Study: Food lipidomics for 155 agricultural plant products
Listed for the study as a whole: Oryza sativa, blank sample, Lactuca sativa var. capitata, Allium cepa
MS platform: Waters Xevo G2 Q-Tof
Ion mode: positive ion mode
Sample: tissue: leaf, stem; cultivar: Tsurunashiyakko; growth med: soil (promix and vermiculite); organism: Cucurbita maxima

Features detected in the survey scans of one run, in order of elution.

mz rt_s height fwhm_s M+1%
410.386 723 3.5e2 2 -
171.149 724 3.5e2 4 -
198.162 724 3.4e2 2 -
169.135 724 3.4e2 3 -
690.507 724 4.2e2 3 61
167.039 724 3.8e2 5 -
409.381 724 1.1e3 12 -
871.567 725 8.6e2 6 -
693.455 725 5.3e2 3 -
715.517 725 3.8e2 2 -
756.548 725 4.3e2 7 -
893.546 726 5.7e2 3 44
149.025 726 8.8e2 7 -
711.489 726 5.6e2 2 -
338.340 726 3.8e2 4 -
717.443 726 3.0e2 2 -
207.152 726 3.2e2 2 -
1053.003 726 9.0e2 4 -
241.209 726 3.6e2 1 -
710.479 726 3.4e2 2 -
1115.045 727 6.9e2 1 -
714.508 727 4.7e2 4 -
241.204 727 3.4e2 3 -
718.548 727 3.1e2 2 -
1091.995 727 4.9e2 2 -
1093.022 727 4.7e2 3 42
118.087 727 3.9e2 4 -
219.178 727 3.7e2 1 -
279.166 727 3.3e2 2 -
392.285 728 5.1e2 6 -
1117.036 728 5.1e2 6 -
1052.984 728 5.9e2 1 -
713.489 728 4.4e2 1 -
1092.037 728 4.3e2 4 -
893.522 728 3.6e2 2 -
688.491 728 1.1e3 6 -
207.160 728 3.9e2 3 -
1116.035 729 1.1e3 6 -
671.464 729 3.2e2 4 -
716.525 729 3.1e2 3 -
1115.033 730 1.5e3 5 -
710.472 730 5.9e2 2 -
139.125 730 2.9e2 7 -
894.517 730 3.4e2 2 -
167.034 730 5.5e2 1 -
1118.042 731 8.3e2 2 -
690.501 731 7.9e2 4 -
1053.002 731 7.8e2 3 -
689.506 731 4.6e2 2 -
171.147 731 3.3e2 4 -
986.979 731 9.6e2 3 -
693.446 731 5.2e2 4 -
167.038 731 5.9e2 2 -
188.960 731 1.1e3 20 -
1051.003 731 9.0e2 3 -
410.379 731 3.6e2 2 -
573.476 731 3.0e2 2 -
190.959 732 1.2e3 15 -
1001.978 732 3.8e2 4 -
895.554 732 3.3e2 1 -
1011.954 732 3.2e2 2 54
690.515 732 5.1e2 4 46
988.982 733 4.1e2 2 -
410.385 733 3.4e2 3 -
871.571 733 6.3e2 4 -
693.428 733 5.0e2 2 49
241.207 733 3.5e2 3 -
279.163 733 2.9e2 4 -
1116.016 733 8.6e2 3 36
893.534 733 3.6e2 3 79
209.084 734 3.7e2 3 -
536.448 734 3.0e2 6 -
714.507 734 4.1e2 8 -
118.085 734 3.8e2 1 -
207.161 734 3.5e2 3 -
419.318 734 3.2e2 2 -
987.967 734 9.8e2 2 -
873.595 734 4.4e2 1 -
147.931 735 1.2e3 2 -
693.442 735 5.7e2 2 -
893.560 735 5.1e2 1 -
671.465 735 3.5e2 4 -
170.130 735 1.1e3 12 -
392.290 735 5.5e2 7 -
427.376 736 6.9e2 1 -
970.941 736 5.7e2 2 -
1027.977 736 3.8e2 3 -
689.502 736 4.1e2 3 -
171.150 736 4.4e2 4 -
710.474 736 5.9e2 4 -
895.533 736 3.2e2 3 -
690.495 737 5.8e2 5 -
171.134 737 4.6e2 2 -
338.347 737 3.6e2 4 -
756.552 737 4.2e2 3 -
279.154 737 3.3e2 2 -
688.493 737 1.1e3 6 -
987.995 737 3.3e2 2 -
149.027 738 9.2e2 4 -
871.580 738 8.5e2 2 -
